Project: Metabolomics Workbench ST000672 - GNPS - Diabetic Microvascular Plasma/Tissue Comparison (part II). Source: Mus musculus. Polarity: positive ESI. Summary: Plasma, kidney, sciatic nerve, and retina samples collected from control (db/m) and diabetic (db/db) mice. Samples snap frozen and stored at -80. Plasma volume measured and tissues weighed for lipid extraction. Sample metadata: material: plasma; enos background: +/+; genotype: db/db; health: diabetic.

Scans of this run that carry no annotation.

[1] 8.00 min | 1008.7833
{411.9361, 2} {413.2649, 63} {414.2690, 44} {617.5093, 63} {618.5121, 89} {948.6255, 2} {1008.7874, 100}

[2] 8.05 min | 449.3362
{59.0632, 71} {350.3391, 7} {366.2052, 2} {449.3396, 100}

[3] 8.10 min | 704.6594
{59.0643, 10} {88.1136, 3} {184.0730, 18} {185.0728, 3} {229.1818, 4} {449.3610, 7} {589.5638, 3} {644.4993, 3} {644.5292, 8} {704.6663, 100}

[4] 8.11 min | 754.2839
{88.1141, 35} {369.3484, 25} {455.3431, 5} {579.5313, 8} {613.5385, 8} {613.5839, 8} {669.5335, 11} {696.5871, 20} {737.5377, 5} {754.2791, 100}

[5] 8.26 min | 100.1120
{53.0412, 5} {55.0577, 100} {55.0779, 2} {58.0663, 3} {83.0872, 80} {100.1142, 87}

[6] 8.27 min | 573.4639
{59.0633, 100} {88.1128, 3} {183.1488, 8} {538.5220, 10} {556.4207, 19} {556.5297, 19}

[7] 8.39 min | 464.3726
{74.0988, 72} {88.1136, 6} {223.0676, 7} {343.0241, 23} {377.2164, 5} {429.2525, 7} {447.1289, 11} {464.3678, 100}

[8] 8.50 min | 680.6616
{383.3190, 4} {439.1996, 6} {495.2646, 14} {551.3242, 26} {607.3895, 28} {645.5753, 4} {663.4546, 100} {680.6548, 11}

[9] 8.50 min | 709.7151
{59.0662, 13} {88.1144, 50} {314.2963, 7} {552.3399, 16} {589.5300, 16} {622.6194, 24} {664.4514, 19} {692.6386, 11} {692.6782, 21} {709.7192, 100}

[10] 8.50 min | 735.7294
{88.1142, 14} {184.0677, 6} {264.2696, 5} {575.4505, 14} {589.4474, 7} {630.6204, 16} {648.6235, 6} {701.5352, 12} {718.7214, 9} {735.7209, 100}

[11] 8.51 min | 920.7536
{491.3862, 3} {575.4853, 3} {575.5106, 5} {577.5110, 3} {613.4902, 4} {835.6513, 5} {835.6773, 4} {838.6860, 20} {869.7236, 6} {920.7428, 100}

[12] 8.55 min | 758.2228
{147.0652, 3} {207.0318, 3} {221.0837, 6} {281.0511, 28} {341.0177, 14} {355.0692, 9} {415.0359, 10} {429.0879, 16} {503.1056, 22} {758.2177, 100}

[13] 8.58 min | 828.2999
{88.1135, 33} {184.0731, 9} {555.4038, 9} {577.5174, 19} {687.6197, 14} {769.4550, 2} {769.4796, 5} {811.6416, 26} {816.6906, 2} {828.2982, 100}

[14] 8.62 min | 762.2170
{184.0732, 23} {281.0498, 4} {282.0512, 4} {283.0484, 6} {343.0160, 3} {431.0884, 4} {505.1064, 4} {506.1051, 3} {507.1009, 4} {762.2172, 100}

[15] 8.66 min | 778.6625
{100.1119, 3} {193.0147, 3} {221.0460, 11} {237.0442, 3} {461.2951, 5} {473.3294, 16} {725.6113, 6} {743.6207, 46} {761.6304, 9} {778.6609, 100}

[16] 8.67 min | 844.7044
{184.0731, 34} {243.0752, 16} {351.1423, 12} {383.3699, 16} {407.1998, 18} {547.4304, 13} {645.4596, 17} {786.6000, 36} {786.6370, 16} {827.6650, 100}

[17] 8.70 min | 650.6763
{88.1143, 12} {264.2690, 46} {282.2768, 11} {562.3946, 6} {563.4027, 21} {614.6194, 8} {615.5831, 12} {632.6321, 100} {633.5789, 6} {633.6113, 6}

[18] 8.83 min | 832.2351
{221.0852, 4} {266.9989, 2} {281.0512, 9} {341.0135, 2} {355.0702, 21} {429.0779, 3} {503.1037, 4} {649.5078, 3} {773.5074, 3} {832.2374, 100}

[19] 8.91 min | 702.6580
{283.2643, 52} {334.2068, 2} {369.3478, 1} {684.5246, 2} {685.6275, 6} {700.4507, 2} {702.6608, 100}

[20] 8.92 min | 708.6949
{59.0630, 8} {409.3332, 7} {411.3465, 11} {435.3442, 5} {495.2692, 3} {575.5004, 4} {673.6099, 3} {691.6581, 3} {691.7261, 7} {708.6964, 100}

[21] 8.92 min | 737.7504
{88.1129, 23} {579.5250, 5} {614.6228, 4} {617.5414, 5} {617.5648, 5} {632.6335, 15} {650.6432, 6} {702.5731, 18} {720.5265, 4} {737.7518, 100}

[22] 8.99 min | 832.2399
{221.0844, 7} {266.9981, 3} {281.0510, 13} {341.0177, 5} {355.0699, 36} {415.0357, 5} {429.0885, 7} {503.1063, 7} {577.1231, 3} {832.2382, 100}

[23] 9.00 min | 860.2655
{547.4700, 5} {563.4700, 12} {565.4783, 4} {587.4584, 5} {589.4985, 7} {758.5585, 4} {759.5746, 11} {825.6952, 6} {843.7172, 16} {860.2672, 100}

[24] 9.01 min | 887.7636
{184.0734, 12} {574.4903, 15} {576.5044, 12} {589.4825, 23} {590.4861, 55} {600.5055, 17} {616.5023, 21} {786.5981, 100} {852.7113, 14} {870.7250, 56}

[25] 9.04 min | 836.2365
{221.0834, 3} {281.0526, 3} {283.0501, 4} {355.0779, 3} {356.0704, 7} {357.0709, 10} {358.0707, 3} {359.0655, 3} {577.5255, 3} {836.2374, 100}

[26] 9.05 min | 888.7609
{573.4891, 8} {575.5033, 13} {589.4776, 4} {591.4927, 4} {597.4881, 13} {601.5209, 4} {835.7189, 5} {853.7260, 100} {871.7375, 4} {888.7540, 70}

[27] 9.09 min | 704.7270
{88.1128, 32} {184.0732, 22} {369.3517, 50} {383.3280, 100} {615.4808, 18} {616.4896, 25} {686.5455, 43} {686.5710, 30} {687.5595, 28} {687.6268, 20}

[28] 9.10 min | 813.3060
{124.9934, 3} {184.0736, 100} {813.3137, 4}

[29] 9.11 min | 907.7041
{575.5023, 24} {576.5092, 33} {577.5190, 29} {578.5222, 53} {590.4855, 31} {600.5066, 34} {616.5015, 53} {854.7348, 25} {856.7462, 100} {872.7418, 62}

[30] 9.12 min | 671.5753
{161.1331, 6} {175.1456, 2} {189.1651, 3} {287.2747, 4} {303.2291, 2} {367.3247, 4} {368.2189, 2} {369.3518, 63} {669.4310, 4} {671.5716, 100}

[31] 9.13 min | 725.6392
{59.0680, 7} {149.1304, 5} {335.1296, 28} {413.2562, 9} {413.2798, 6} {542.4918, 18} {643.5787, 10} {665.4346, 5} {666.4909, 27} {725.6293, 100}

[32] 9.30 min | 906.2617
{221.0835, 5} {281.0510, 6} {295.1032, 2} {341.0175, 7} {355.0701, 16} {415.0366, 2} {429.0886, 23} {503.1067, 2} {889.2283, 2} {906.2581, 100}

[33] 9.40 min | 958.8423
{88.1132, 20} {577.5193, 7} {603.5293, 8} {613.4892, 10} {623.5043, 20} {639.4932, 10} {647.4992, 100} {907.7689, 19} {923.7629, 15} {941.7164, 20}

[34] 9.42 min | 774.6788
{88.1129, 100} {184.0743, 97} {185.0783, 9} {601.5217, 10} {689.5775, 32} {738.4498, 15} {756.5515, 26} {756.7310, 21} {757.6330, 11} {757.7243, 18}

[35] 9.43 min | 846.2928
{184.0720, 5} {207.0333, 6} {221.0846, 25} {295.1043, 18} {369.1217, 13} {589.4808, 5} {601.5172, 4} {759.5667, 9} {759.5895, 6} {846.2900, 100}

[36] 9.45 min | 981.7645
{59.0642, 2} {603.5397, 2} {604.5413, 3} {893.6389, 1} {896.6821, 3} {896.7271, 2} {921.5651, 1} {930.7704, 1} {964.7323, 10} {981.7628, 100}

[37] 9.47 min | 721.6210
{59.0620, 6} {314.1561, 1} {451.2177, 5} {580.5359, 21} {660.6000, 1} {661.5980, 1} {704.6916, 1} {704.7293, 4} {704.7534, 2} {721.6179, 100}

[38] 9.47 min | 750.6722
{88.1126, 28} {451.3830, 2} {477.4019, 1} {479.4065, 2} {507.4503, 1} {549.4844, 1} {575.5101, 1} {577.5111, 2} {748.2772, 1} {750.6755, 100}

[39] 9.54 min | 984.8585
{59.0634, 18} {88.1130, 48} {605.5530, 47} {606.5549, 21} {639.4931, 19} {647.5109, 22} {649.5175, 100} {933.7921, 33} {949.7854, 24} {966.7972, 32}

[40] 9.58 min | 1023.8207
{59.0635, 3} {100.1126, 2} {938.6823, 1} {1023.8133, 100}

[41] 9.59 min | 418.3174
{88.1121, 100} {100.1155, 2} {102.1291, 22}

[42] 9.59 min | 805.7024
{59.0631, 31} {143.1526, 18} {184.0735, 19} {377.2254, 25} {413.2708, 44} {414.2714, 68} {415.2767, 37} {745.5181, 30} {745.5699, 100} {746.4920, 68}

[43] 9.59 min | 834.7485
{88.1130, 29} {184.0726, 100} {535.4204, 5} {549.4742, 9} {575.5030, 75} {577.5176, 78} {603.5302, 42} {607.5659, 7} {651.5247, 19} {831.9192, 7}

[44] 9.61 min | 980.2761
{221.0844, 4} {281.0524, 11} {341.0175, 5} {355.0705, 11} {415.0359, 3} {429.0888, 16} {503.1067, 13} {963.2466, 2} {963.7296, 7} {980.2755, 100}

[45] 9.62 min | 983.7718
{281.0547, 10} {283.0510, 11} {355.0721, 11} {357.0694, 10} {430.0899, 13} {431.0844, 15} {505.1073, 14} {898.6948, 13} {966.7415, 30} {983.7755, 100}

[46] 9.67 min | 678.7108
{185.1515, 6} {247.2376, 7} {269.2416, 13} {395.3820, 17} {563.5912, 6} {580.5148, 6} {580.5630, 9} {661.6794, 80} {661.7187, 6} {678.7137, 100}

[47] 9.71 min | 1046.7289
{698.5100, 2} {700.5117, 3} {701.5319, 4} {897.6765, 2} {961.7174, 4} {964.7040, 2} {986.7023, 4} {1028.8864, 3} {1029.9437, 4} {1046.7260, 100}

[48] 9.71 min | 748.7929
{88.1137, 45} {102.1295, 4} {369.3565, 12} {629.5455, 7} {713.6877, 11} {730.7753, 5} {731.6936, 10} {731.7549, 34} {731.7838, 8} {748.7913, 100}

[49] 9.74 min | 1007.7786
{59.0637, 2} {849.6738, 1} {922.6788, 6} {922.7120, 7} {925.7161, 7} {925.7599, 1} {947.7048, 22} {949.6939, 4} {949.7209, 16} {1007.7794, 100}

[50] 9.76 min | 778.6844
{221.0479, 13} {473.3265, 16} {507.4418, 9} {521.4618, 10} {535.4716, 6} {549.4876, 8} {577.5214, 8} {743.6184, 66} {761.6368, 6} {778.6782, 100}

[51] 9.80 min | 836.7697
{88.1125, 22} {184.0726, 6} {549.4803, 3} {551.5018, 8} {556.4309, 2} {575.6869, 2} {577.5197, 36} {605.5518, 3} {819.6531, 2} {836.7628, 100}

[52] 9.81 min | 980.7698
{102.1280, 2} {291.2335, 2} {635.5030, 14} {647.4965, 4} {655.4922, 3} {683.5095, 1} {898.6920, 6} {950.7018, 1} {963.7285, 20} {980.7711, 100}

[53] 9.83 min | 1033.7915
{899.6997, 8} {938.5491, 9} {938.5720, 6} {948.7098, 64} {951.7381, 19} {968.5960, 6} {973.7119, 33} {975.7158, 15} {975.7473, 9} {1033.7874, 100}

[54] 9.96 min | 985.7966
{59.0636, 2} {639.5149, 2} {651.5245, 2} {900.7109, 20} {903.7289, 2} {925.6805, 2} {925.7168, 3} {927.7385, 3} {968.7794, 2} {985.7943, 100}

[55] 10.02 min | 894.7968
{311.2392, 8} {313.2744, 7} {549.4874, 100} {575.5031, 65} {595.4717, 9} {597.4879, 14} {621.4877, 39} {623.5038, 22} {649.5198, 9} {877.7267, 30}

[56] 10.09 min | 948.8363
{311.2372, 6} {601.5182, 49} {602.5220, 100} {603.5248, 95} {647.5031, 8} {648.5062, 29} {649.5120, 43} {650.5223, 24} {651.5265, 34} {931.7664, 53}

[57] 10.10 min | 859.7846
{560.4752, 26} {561.4864, 58} {562.4912, 100} {564.5062, 22} {576.5060, 31} {586.4913, 27} {599.5021, 27} {600.5054, 63} {602.5217, 37} {842.7322, 69}

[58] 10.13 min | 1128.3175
{221.0869, 3} {281.0504, 3} {341.0189, 3} {355.0709, 11} {429.0890, 11} {503.1136, 4} {601.5214, 2} {946.7797, 1} {1111.2886, 3} {1128.3147, 100}

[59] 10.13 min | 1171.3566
{59.0646, 5} {902.6879, 1} {951.7321, 3} {1088.5452, 6} {1088.8246, 11} {1127.7118, 2} {1136.1489, 3} {1171.3513, 100}

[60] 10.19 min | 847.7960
{548.4748, 19} {549.4857, 23} {550.4899, 41} {551.5026, 21} {552.5052, 38} {573.4867, 48} {574.4902, 100} {575.5030, 21} {576.5055, 45} {830.7283, 24}

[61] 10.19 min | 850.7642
{550.4945, 7} {551.4926, 11} {552.5007, 10} {553.5106, 11} {575.5024, 9} {576.5057, 26} {577.5085, 28} {578.5248, 6} {579.5200, 5} {850.7732, 100}

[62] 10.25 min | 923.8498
{311.2371, 12} {576.5051, 10} {577.5165, 80} {578.5200, 100} {604.5371, 11} {623.5022, 21} {624.5053, 40} {649.5172, 25} {650.5203, 50} {906.7603, 49}

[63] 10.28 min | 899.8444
{576.5054, 38} {578.5209, 24} {598.4899, 25} {599.5016, 44} {600.5046, 75} {601.5168, 60} {602.5197, 96} {604.5357, 43} {626.5208, 51} {882.7597, 100}

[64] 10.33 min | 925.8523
{576.5063, 21} {577.5180, 49} {578.5213, 70} {604.5365, 27} {625.5190, 35} {626.5221, 68} {628.5379, 22} {651.5336, 36} {652.5369, 79} {908.7762, 100}

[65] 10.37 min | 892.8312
{88.1135, 13} {575.3860, 4} {575.5027, 2} {577.5119, 7} {612.5141, 2} {754.7717, 2} {827.6396, 2} {857.7285, 5} {875.7321, 2} {892.8223, 100}

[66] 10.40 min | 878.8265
{576.5021, 20} {577.5095, 60} {578.5134, 100} {579.5212, 96} {580.5269, 63} {581.5303, 37} {603.5254, 53} {604.5286, 79} {605.5313, 63} {861.7630, 28}

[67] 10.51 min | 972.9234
{88.1133, 100} {102.1287, 63} {577.5173, 10} {603.5385, 6}

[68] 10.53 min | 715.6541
{135.1143, 2} {147.1150, 3} {161.1309, 4} {243.2093, 3} {369.3507, 83} {370.3552, 100} {698.5928, 4}

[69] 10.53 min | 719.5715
{147.1152, 1} {184.0723, 1} {351.2214, 6} {369.3484, 5} {370.3521, 3} {371.3620, 2} {398.3790, 1} {717.2913, 3} {719.5714, 100}

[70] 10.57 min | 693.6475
{148.1202, 3} {161.1311, 3} {162.1338, 3} {245.2176, 2} {288.2727, 2} {369.3510, 28} {370.3544, 92} {371.3584, 100} {372.3611, 41} {676.6021, 4}

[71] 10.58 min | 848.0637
{184.0705, 13} {548.5181, 31} {549.5201, 46} {550.5211, 100} {575.5047, 63} {576.5051, 24} {577.5045, 16} {602.5355, 24} {760.6038, 72} {830.8313, 19}

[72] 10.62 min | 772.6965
{100.1126, 24} {147.1168, 3} {184.0726, 35} {221.0823, 2} {343.1884, 35} {344.1832, 2} {344.2054, 9} {369.3618, 5} {370.3525, 15} {772.6976, 100}

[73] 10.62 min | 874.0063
{573.4729, 11} {574.4894, 16} {575.5027, 51} {576.5078, 100} {599.5082, 26} {600.5007, 44} {600.5316, 12} {758.5620, 16} {786.5955, 41} {856.7535, 40}

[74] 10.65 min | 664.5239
{369.3526, 98} {440.2188, 26} {495.2696, 25} {496.2679, 98} {551.3181, 40} {552.3243, 79} {577.4204, 59} {608.3953, 78} {629.5167, 84} {647.4200, 100}

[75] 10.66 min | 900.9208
{575.5082, 3} {577.5168, 4} {579.5362, 17} {599.5025, 25} {601.5186, 100} {602.5266, 4} {603.5335, 70} {605.5433, 4} {627.5367, 11} {883.7751, 25}

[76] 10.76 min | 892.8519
{577.5172, 59} {591.5341, 56} {592.5359, 16} {593.5439, 100} {594.5503, 16} {595.5554, 20} {604.5342, 14} {605.5446, 41} {619.5638, 55} {857.7096, 16}

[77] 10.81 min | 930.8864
{575.5032, 14} {577.5176, 4} {601.5185, 19} {603.5338, 73} {605.5494, 19} {629.5498, 44} {631.5648, 100} {633.5811, 44} {657.5813, 18} {913.8220, 19}

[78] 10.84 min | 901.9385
{576.5151, 7} {579.5347, 10} {600.5096, 20} {601.5197, 67} {602.5197, 100} {603.5342, 41} {604.5388, 84} {628.5414, 8} {883.7748, 14} {884.7795, 32}

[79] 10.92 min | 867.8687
{579.5328, 70} {580.5364, 100}

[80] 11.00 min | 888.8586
{565.5538, 13} {573.4876, 8} {587.5394, 9} {589.5543, 50} {591.5702, 100} {593.5856, 25} {601.5181, 20} {615.5690, 34} {617.5842, 16} {871.8113, 33}

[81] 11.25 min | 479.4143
{88.1135, 100} {89.1166, 22}

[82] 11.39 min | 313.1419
{65.0409, 5} {91.0550, 84} {105.0288, 11} {149.0227, 100} {205.0857, 23} {221.1127, 4} {239.0762, 5} {269.0343, 12} {296.1936, 9} {313.1429, 45}

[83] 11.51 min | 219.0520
{54.9906, 5} {71.9541, 3} {98.9758, 100} {116.9891, 3} {133.1013, 2} {158.9971, 15} {159.0319, 39} {200.9270, 3} {219.0530, 4}

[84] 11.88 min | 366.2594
{88.1129, 54} {201.0455, 12} {279.0929, 100} {366.2622, 13}

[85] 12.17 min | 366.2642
{88.1133, 49} {102.1282, 2} {201.0448, 12} {223.1078, 2} {279.0932, 100} {349.3016, 2} {366.2638, 16}

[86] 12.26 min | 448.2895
{88.1127, 42} {102.1295, 21} {365.1801, 8} {365.2174, 10} {365.2498, 8} {367.3242, 8} {413.2939, 13} {430.9612, 11} {432.0894, 8} {448.2903, 100}

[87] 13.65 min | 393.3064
{71.0875, 5} {149.0234, 100} {150.0269, 91} {151.0284, 57} {167.0341, 10} {168.0374, 10} {169.0390, 8} {272.9432, 3} {280.1636, 6} {281.1656, 10}

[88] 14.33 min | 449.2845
{59.0630, 100} {102.1285, 3} {350.3488, 3} {388.9840, 4} {449.2874, 89}

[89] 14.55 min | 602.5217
{88.1133, 32} {212.1171, 7} {385.3311, 1} {417.2463, 3} {507.1667, 1} {525.2134, 3} {537.2522, 2} {555.2535, 1} {602.5134, 100}

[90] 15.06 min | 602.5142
{88.1133, 33} {212.1177, 9} {384.3242, 1} {416.2578, 1} {417.2631, 4} {525.2007, 1} {525.2245, 2} {537.2417, 1} {585.4307, 4} {602.5094, 100}

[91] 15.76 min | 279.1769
{88.1132, 9} {98.9762, 100} {149.0231, 42} {158.9966, 44} {159.0325, 63} {201.0461, 21} {205.0863, 4} {219.0179, 3} {219.0542, 19} {219.0907, 16}

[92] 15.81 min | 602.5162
{88.0746, 1} {88.1131, 29} {212.1181, 8} {284.9758, 1} {417.2647, 2} {525.2217, 2} {537.2523, 2} {585.3987, 2} {602.5084, 100}

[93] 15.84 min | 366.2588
{88.1133, 50} {201.0471, 13} {263.0146, 2} {279.0935, 100} {282.1823, 2} {366.2599, 13}

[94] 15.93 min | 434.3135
{88.1131, 66} {102.1297, 13} {296.9156, 19} {313.8992, 10} {320.9164, 13} {356.9362, 34} {373.9602, 33} {392.2284, 11} {399.3137, 18} {434.3113, 100}

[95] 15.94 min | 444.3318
{102.1279, 11} {121.0625, 7} {139.1115, 11} {185.1173, 44} {297.2400, 8} {315.1853, 33} {315.2539, 10} {427.3034, 55} {427.3768, 68} {444.3302, 100}

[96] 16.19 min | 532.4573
{55.0219, 3} {89.0067, 3} {115.0217, 4} {143.0163, 27} {161.0275, 3} {277.2170, 3} {329.2145, 36} {403.2329, 5} {515.3588, 15} {515.4142, 100}

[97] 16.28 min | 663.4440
{102.1279, 3} {327.0872, 1} {383.1416, 3} {439.2016, 10} {495.2656, 27} {551.3290, 27} {562.4036, 10} {576.4174, 10} {607.3894, 27} {663.4527, 100}

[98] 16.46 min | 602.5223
{88.1136, 54} {133.0863, 1} {212.1172, 14} {384.3153, 1} {417.2483, 1} {507.1623, 2} {525.2214, 4} {525.8965, 1} {537.2599, 1} {602.5142, 100}

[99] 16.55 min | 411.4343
{88.1128, 100} {102.1298, 17} {149.0219, 9} {151.0280, 9} {310.1695, 9} {324.3306, 12} {329.2423, 23} {351.2164, 13} {394.2944, 20} {411.4322, 45}

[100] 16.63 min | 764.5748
{88.1140, 1} {102.1284, 10} {340.2842, 1} {579.5341, 29} {623.5073, 1} {764.5710, 100}
